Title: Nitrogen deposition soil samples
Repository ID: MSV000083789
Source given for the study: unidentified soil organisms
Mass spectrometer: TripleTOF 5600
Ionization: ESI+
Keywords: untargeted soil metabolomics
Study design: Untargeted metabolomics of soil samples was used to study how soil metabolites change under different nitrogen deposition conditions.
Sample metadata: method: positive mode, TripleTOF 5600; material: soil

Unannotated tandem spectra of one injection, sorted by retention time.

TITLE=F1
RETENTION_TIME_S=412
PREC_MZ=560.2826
Ion m/z, Relative
543.309, 247
441.186, 74
409.173, 95
375.199, 91
339.122, 509
334.203, 65
320.248, 147
318.210, 63
307.096, 175
297.110, 20
280.264, 30
279.157, 20
279.125, 999
264.243, 38
215.070, 310
195.064, 90
179.073, 400
177.050, 117
161.060, 350
159.082, 15
151.077, 51
151.041, 210
149.059, 79
147.046, 285
146.075, 64
133.064, 68
131.047, 54
119.052, 64
111.087, 12
107.088, 37
105.071, 90
85.067, 65
END

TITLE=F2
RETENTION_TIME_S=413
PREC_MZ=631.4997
Ion m/z, Relative
614.386, 59
492.455, 18
336.245, 29
336.230, 88
336.121, 29
335.211, 44
335.136, 77
334.256, 22
334.240, 40
334.218, 298
320.270, 82
320.245, 14
319.243, 107
319.234, 14
318.240, 999
317.235, 32
317.181, 14
317.166, 14
316.220, 21
294.232, 20
291.265, 71
290.271, 54
269.133, 26
265.026, 26
161.142, 20
END

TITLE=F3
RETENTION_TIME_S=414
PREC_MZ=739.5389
Ion m/z, Relative
722.563, 97
722.521, 999
722.497, 674
704.537, 237
704.498, 16
704.476, 16
694.506, 147
677.519, 46
677.492, 15
609.467, 73
609.427, 124
591.432, 57
581.433, 256
564.416, 70
552.425, 42
507.380, 27
496.352, 112
453.337, 38
451.327, 125
408.311, 59
397.278, 141
383.257, 35
355.286, 33
355.272, 55
340.249, 97
319.234, 42
295.242, 51
284.196, 50
270.185, 29
267.245, 82
253.232, 37
227.192, 18
227.178, 106
213.161, 17
199.175, 75
86.096, 16
END

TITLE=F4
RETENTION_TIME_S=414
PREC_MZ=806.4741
Ion m/z, Relative
760.461, 944
753.465, 26
744.494, 999
602.236, 46
511.344, 128
413.163, 38
368.160, 217
367.158, 54
367.151, 180
354.129, 71
296.259, 16
END

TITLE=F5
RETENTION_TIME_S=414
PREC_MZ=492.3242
Ion m/z, Relative
475.316, 139
475.289, 486
457.284, 409
457.260, 409
457.214, 227
439.283, 134
351.177, 119
295.133, 146
289.129, 253
265.118, 277
251.103, 67
249.088, 67
225.090, 96
221.096, 95
219.110, 126
207.105, 122
195.032, 267
189.091, 117
171.080, 167
163.076, 999
159.082, 375
155.080, 79
147.081, 205
145.064, 483
133.066, 585
131.051, 122
130.064, 675
129.074, 193
121.065, 268
119.050, 93
116.965, 138
111.043, 67
107.050, 666
105.070, 337
95.085, 104
93.073, 62
END

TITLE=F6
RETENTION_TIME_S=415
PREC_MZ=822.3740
Ion m/z, Relative
813.860, 128
731.321, 182
671.271, 58
612.243, 111
527.298, 154
527.284, 154
525.262, 205
481.183, 98
473.197, 49
383.150, 175
345.163, 125
345.143, 83
327.147, 81
301.125, 155
242.103, 139
241.108, 174
215.088, 361
173.085, 59
163.113, 114
155.069, 999
145.103, 81
129.056, 38
69.035, 555
END

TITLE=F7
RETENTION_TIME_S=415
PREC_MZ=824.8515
Ion m/z, Relative
824.851, 999
816.334, 170
807.330, 226
797.342, 56
625.235, 447
539.182, 323
484.179, 44
481.259, 44
469.147, 129
345.147, 148
318.236, 71
297.063, 137
296.254, 34
281.091, 267
215.088, 58
156.069, 50
155.071, 532
129.055, 181
69.036, 346
END

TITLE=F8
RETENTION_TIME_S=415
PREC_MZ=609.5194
Ion m/z, Relative
355.075, 64
355.057, 64
326.970, 27
318.230, 40
297.267, 98
297.256, 13
296.285, 72
296.259, 999
281.053, 127
280.230, 63
279.233, 413
261.230, 24
223.170, 45
137.131, 18
109.104, 16
85.065, 21
57.077, 23
END

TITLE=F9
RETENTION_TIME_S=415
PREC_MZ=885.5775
Ion m/z, Relative
831.732, 160
736.520, 252
736.497, 999
736.471, 201
736.436, 50
623.441, 185
623.406, 93
614.374, 46
504.328, 125
495.365, 186
495.347, 206
483.290, 224
382.265, 343
370.215, 161
370.195, 71
254.217, 384
242.147, 29
214.153, 27
END

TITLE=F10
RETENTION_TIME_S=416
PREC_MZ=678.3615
Ion m/z, Relative
678.356, 999
660.348, 62
643.451, 304
606.301, 236
348.194, 268
334.224, 44
318.232, 257
279.232, 120
249.105, 114
214.148, 70
214.120, 787
179.072, 64
173.081, 158
143.065, 29
121.068, 26
107.054, 50
END

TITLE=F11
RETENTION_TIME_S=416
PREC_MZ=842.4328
Ion m/z, Relative
842.432, 762
806.470, 192
705.365, 405
705.333, 360
705.302, 90
687.339, 577
687.303, 999
585.254, 756
585.235, 512
483.193, 298
483.168, 186
451.168, 108
441.178, 142
423.175, 244
367.165, 49
367.147, 195
359.138, 128
339.110, 62
323.130, 122
321.116, 364
321.102, 152
289.087, 29
233.089, 103
201.085, 48
137.065, 79
85.065, 16
END

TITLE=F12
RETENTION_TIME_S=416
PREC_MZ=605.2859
Ion m/z, Relative
605.281, 445
587.383, 73
587.348, 110
471.191, 196
425.340, 559
343.169, 977
327.140, 491
325.166, 217
318.250, 323
318.239, 108
308.095, 106
296.266, 208
290.098, 51
245.106, 755
245.093, 425
243.122, 71
228.086, 137
227.091, 999
209.086, 131
133.066, 35
127.039, 102
109.098, 47
109.030, 63
101.058, 167
99.075, 60
97.029, 119
84.079, 83
83.050, 837
81.071, 81
55.060, 22
END

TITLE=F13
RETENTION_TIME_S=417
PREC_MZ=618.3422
Ion m/z, Relative
600.320, 85
546.281, 200
528.272, 92
500.274, 16
482.267, 16
482.249, 16
428.237, 45
400.253, 15
400.222, 138
374.175, 11
321.271, 36
321.247, 49
320.273, 13
320.250, 104
228.141, 17
214.121, 999
212.101, 32
196.108, 56
187.112, 25
177.090, 15
172.106, 19
144.079, 53
143.071, 65
END

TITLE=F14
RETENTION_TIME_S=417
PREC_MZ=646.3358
Ion m/z, Relative
646.329, 999
628.297, 422
611.389, 555
437.202, 235
419.186, 345
349.240, 420
334.215, 924
331.218, 204
320.256, 804
318.240, 701
223.133, 335
181.085, 151
163.074, 753
145.063, 135
135.119, 130
133.064, 324
125.095, 126
107.049, 465
89.063, 53
81.071, 152
END

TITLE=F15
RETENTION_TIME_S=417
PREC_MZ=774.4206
Ion m/z, Relative
774.423, 999
739.522, 186
701.226, 181
597.344, 167
518.149, 272
483.274, 113
459.299, 73
385.212, 67
352.129, 225
351.125, 128
318.236, 214
311.132, 121
243.098, 53
223.141, 51
223.132, 281
213.085, 25
195.103, 24
193.088, 24
163.078, 197
159.116, 43
147.079, 41
145.063, 82
135.081, 40
133.063, 89
121.062, 56
107.049, 133
END

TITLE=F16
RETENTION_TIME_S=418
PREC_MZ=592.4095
Ion m/z, Relative
534.372, 106
297.260, 999
296.266, 420
296.252, 523
280.276, 26
280.255, 154
280.233, 815
279.229, 764
279.150, 77
262.219, 50
261.222, 148
213.154, 45
169.117, 20
161.135, 29
154.126, 57
149.134, 19
149.018, 75
137.095, 36
135.114, 36
127.119, 69
84.081, 28
67.055, 13
END

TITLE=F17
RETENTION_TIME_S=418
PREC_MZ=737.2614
Ion m/z, Relative
720.273, 150
719.246, 56
705.227, 148
689.242, 73
681.196, 999
669.217, 180
669.205, 180
625.150, 208
625.133, 104
625.113, 104
613.161, 414
513.187, 32
417.134, 57
397.135, 97
397.115, 56
395.110, 221
384.152, 27
371.140, 40
369.126, 80
367.155, 107
367.125, 240
367.109, 345
353.144, 39
353.127, 26
343.070, 181
341.156, 103
329.058, 51
315.097, 124
311.053, 381
299.092, 96
299.050, 36
267.062, 68
235.092, 107
219.096, 134
165.055, 18
137.058, 16
END

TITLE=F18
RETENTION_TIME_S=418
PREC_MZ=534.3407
Ion m/z, Relative
534.345, 533
517.213, 824
493.350, 220
456.358, 633
447.150, 209
447.131, 418
370.323, 444
318.238, 999
217.112, 49
195.137, 92
173.079, 282
163.148, 42
155.066, 164
149.130, 121
130.063, 113
109.104, 34
95.089, 48
END

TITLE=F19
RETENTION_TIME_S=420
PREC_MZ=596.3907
Ion m/z, Relative
578.288, 15
318.289, 23
318.241, 999
301.159, 19
298.260, 33
296.262, 38
281.266, 145
280.262, 150
279.249, 17
279.231, 34
264.249, 10
264.239, 24
263.241, 74
246.228, 25
245.224, 24
180.191, 11
179.178, 11
169.123, 29
165.123, 15
127.112, 18
100.074, 11
95.083, 19
END

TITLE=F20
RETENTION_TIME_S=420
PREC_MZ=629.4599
Ion m/z, Relative
334.229, 231
334.212, 999
319.244, 30
318.239, 316
296.255, 145
END

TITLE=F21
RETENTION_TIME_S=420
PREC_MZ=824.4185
Ion m/z, Relative
807.330, 50
751.239, 48
705.321, 47
687.315, 699
585.278, 127
585.254, 432
585.234, 295
553.204, 186
527.321, 20
501.198, 29
501.184, 59
501.155, 20
483.197, 210
483.175, 747
451.175, 56
451.167, 84
451.147, 102
377.126, 136
359.149, 100
347.122, 25
323.125, 188
321.115, 31
297.244, 15
285.113, 999
280.272, 15
280.258, 44
253.106, 21
253.085, 396
185.071, 36
185.057, 24
161.057, 33
137.071, 10
END

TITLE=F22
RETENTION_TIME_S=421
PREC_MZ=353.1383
Ion m/z, Relative
335.113, 71
297.073, 999
267.070, 253
255.054, 556
251.074, 245
201.128, 110
201.057, 110
201.051, 329
147.042, 47
END

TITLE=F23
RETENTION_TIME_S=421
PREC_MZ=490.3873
Ion m/z, Relative
490.381, 262
473.361, 34
473.326, 52
472.334, 52
455.354, 295
455.334, 51
454.340, 152
437.332, 124
409.355, 168
391.330, 63
370.103, 61
369.321, 160
369.300, 46
351.310, 141
319.261, 113
318.237, 240
313.124, 28
247.175, 25
227.182, 48
217.122, 23
195.036, 999
171.122, 21
161.129, 35
159.115, 20
142.121, 28
137.135, 102
135.116, 92
134.980, 78
133.109, 36
133.099, 18
123.116, 18
116.968, 332
95.088, 23
86.098, 26
81.069, 46
44.059, 26
END

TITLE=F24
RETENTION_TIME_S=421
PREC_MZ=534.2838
Ion m/z, Relative
534.286, 452
517.243, 356
318.247, 70
191.189, 54
187.116, 161
155.071, 146
130.066, 999
125.094, 66
109.099, 82
105.074, 120
81.076, 141
END

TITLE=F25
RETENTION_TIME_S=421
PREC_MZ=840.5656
Ion m/z, Relative
840.558, 999
823.575, 34
703.309, 132
545.317, 14
425.198, 48
425.186, 12
323.135, 63
323.116, 32
321.125, 21
318.242, 31
297.262, 142
296.259, 232
280.227, 10
279.237, 49
235.138, 18
133.082, 47
89.057, 22
87.049, 11
END

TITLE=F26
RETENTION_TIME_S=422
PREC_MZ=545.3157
Ion m/z, Relative
545.313, 59
528.142, 61
517.165, 68
517.138, 100
516.153, 68
515.140, 71
500.145, 42
499.143, 35
489.156, 135
488.156, 69
426.199, 400
425.194, 78
394.177, 75
324.134, 976
323.128, 471
309.116, 61
296.140, 119
293.110, 57
292.106, 999
291.101, 616
277.078, 97
264.113, 76
263.109, 61
261.085, 88
260.081, 167
248.081, 79
233.090, 53
232.086, 115
231.081, 64
200.080, 93
199.076, 80
162.063, 120
161.060, 303
138.065, 123
137.061, 256
133.064, 45
END

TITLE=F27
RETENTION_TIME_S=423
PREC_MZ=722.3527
Ion m/z, Relative
687.430, 68
501.166, 117
441.208, 192
441.185, 82
425.254, 108
381.129, 51
357.132, 123
339.116, 999
318.243, 291
318.231, 47
307.095, 706
291.103, 67
248.081, 41
215.079, 38
215.066, 114
163.075, 357
162.066, 25
161.062, 83
137.062, 61
131.049, 231
END

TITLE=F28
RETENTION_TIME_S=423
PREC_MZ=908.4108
Ion m/z, Relative
613.326, 326
594.295, 80
345.148, 337
327.136, 119
301.125, 400
277.210, 411
259.119, 212
241.112, 460
215.091, 362
155.070, 999
69.037, 287
END

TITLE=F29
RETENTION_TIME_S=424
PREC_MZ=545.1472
Ion m/z, Relative
545.148, 999
528.146, 143
527.146, 21
517.154, 172
516.137, 14
500.161, 74
499.146, 71
489.157, 264
488.176, 20
488.154, 27
487.155, 20
479.231, 63
475.160, 26
472.168, 20
471.137, 33
426.197, 53
425.205, 38
394.176, 18
324.149, 38
324.132, 147
323.132, 101
292.107, 217
291.100, 134
263.110, 20
263.090, 15
261.088, 61
260.083, 44
232.087, 37
231.078, 23
173.077, 20
162.064, 42
161.059, 82
147.088, 15
138.062, 39
137.059, 85
133.063, 28
END

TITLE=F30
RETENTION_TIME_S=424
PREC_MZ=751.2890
Ion m/z, Relative
751.287, 999
733.270, 83
716.473, 82
695.231, 160
573.201, 171
555.173, 264
505.205, 46
488.142, 225
469.154, 88
401.126, 61
385.144, 60
383.108, 20
383.089, 100
367.129, 205
315.076, 54
297.065, 149
285.064, 52
229.050, 46
177.055, 41
155.072, 190
143.002, 24
106.075, 11
87.044, 29
69.035, 173
END

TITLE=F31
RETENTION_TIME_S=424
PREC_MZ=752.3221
Ion m/z, Relative
735.499, 471
735.472, 213
720.240, 127
696.243, 999
678.205, 41
667.383, 41
625.256, 296
623.360, 79
539.221, 73
453.161, 134
395.111, 63
384.096, 124
353.120, 30
309.191, 83
296.256, 27
281.102, 26
277.218, 447
259.204, 51
241.107, 220
233.188, 132
221.144, 106
219.125, 47
214.127, 115
177.113, 146
155.072, 303
147.082, 134
133.086, 164
131.070, 81
121.070, 69
89.062, 192
87.045, 88
69.036, 235
END

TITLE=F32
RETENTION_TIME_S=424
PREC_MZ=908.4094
Ion m/z, Relative
908.411, 999
886.491, 135
640.359, 57
594.324, 138
413.179, 58
327.139, 82
301.198, 39
301.122, 98
241.103, 53
215.093, 116
215.086, 33
155.070, 190
69.032, 75
END

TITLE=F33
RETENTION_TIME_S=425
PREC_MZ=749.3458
Ion m/z, Relative
749.357, 424
740.834, 116
717.264, 172
717.229, 129
693.208, 113
671.309, 111
671.256, 83
661.237, 165
603.260, 158
603.240, 26
541.160, 37
517.220, 109
450.206, 102
449.215, 91
431.203, 211
413.183, 98
409.136, 86
383.151, 63
363.168, 162
362.179, 41
345.157, 348
345.134, 60
327.166, 19
327.145, 328
296.134, 55
259.119, 163
241.106, 520
163.078, 69
155.070, 999
69.036, 477
END

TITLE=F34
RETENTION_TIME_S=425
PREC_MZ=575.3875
Ion m/z, Relative
457.230, 141
425.207, 68
393.168, 348
323.132, 276
296.260, 999
291.104, 431
280.207, 239
279.233, 367
261.225, 177
239.155, 68
199.075, 369
195.117, 61
193.086, 867
183.140, 59
179.069, 220
177.054, 58
167.115, 213
163.078, 280
161.060, 624
153.125, 54
151.072, 81
149.055, 54
149.020, 214
145.096, 79
139.115, 52
137.060, 51
133.063, 214
131.044, 50
123.081, 97
119.086, 72
115.055, 24
105.067, 45
86.097, 81
79.056, 20
END

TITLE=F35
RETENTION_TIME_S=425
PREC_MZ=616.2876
Ion m/z, Relative
616.290, 788
599.445, 17
598.271, 52
321.258, 101
320.250, 130
319.296, 49
319.247, 999
318.305, 68
318.287, 19
318.243, 899
308.672, 38
282.269, 12
249.160, 17
177.114, 28
175.150, 14
135.040, 31
130.064, 55
89.060, 28
END

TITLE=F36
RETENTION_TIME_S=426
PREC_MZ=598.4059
Ion m/z, Relative
598.400, 51
557.343, 87
320.295, 19
320.256, 999
318.214, 113
283.283, 102
283.269, 35
282.269, 93
281.263, 101
280.263, 53
266.246, 43
265.233, 17
263.246, 26
246.232, 37
END

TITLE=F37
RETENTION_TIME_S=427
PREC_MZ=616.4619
Ion m/z, Relative
616.462, 78
599.439, 61
321.263, 86
320.251, 101
319.305, 18
319.242, 999
318.306, 16
318.240, 778
273.241, 20
265.164, 12
133.086, 17
89.062, 14
END

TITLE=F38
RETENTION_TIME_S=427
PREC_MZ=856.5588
Ion m/z, Relative
704.444, 88
687.308, 262
559.283, 315
440.332, 280
425.196, 275
323.131, 389
321.260, 179
320.250, 238
297.262, 999
296.256, 57
280.263, 778
217.193, 49
193.083, 528
161.058, 528
END

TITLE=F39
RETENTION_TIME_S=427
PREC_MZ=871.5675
Ion m/z, Relative
727.382, 61
722.538, 91
722.476, 183
618.373, 113
576.320, 408
527.262, 26
457.220, 145
425.198, 140
399.316, 45
382.268, 44
370.219, 44
368.250, 22
353.180, 21
323.132, 183
323.118, 41
311.140, 80
296.278, 58
296.256, 999
295.153, 175
291.114, 58
291.095, 58
279.233, 114
279.215, 57
261.233, 18
253.202, 162
242.147, 18
224.203, 68
199.074, 80
193.085, 275
179.068, 45
101.071, 11
END

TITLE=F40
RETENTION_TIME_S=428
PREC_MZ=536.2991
Ion m/z, Relative
519.138, 163
518.318, 44
503.110, 220
501.314, 107
495.358, 64
483.326, 42
483.285, 42
459.332, 41
459.307, 82
447.274, 40
418.247, 68
415.032, 258
399.304, 38
399.281, 81
399.010, 57
367.255, 82
341.017, 168
339.274, 44
339.245, 35
326.967, 56
320.261, 299
311.238, 93
296.250, 41
282.058, 72
281.050, 843
265.032, 47
248.990, 57
239.090, 59
221.083, 60
207.033, 34
147.063, 156
133.102, 66
130.065, 999
121.064, 37
95.088, 37
73.052, 49
END
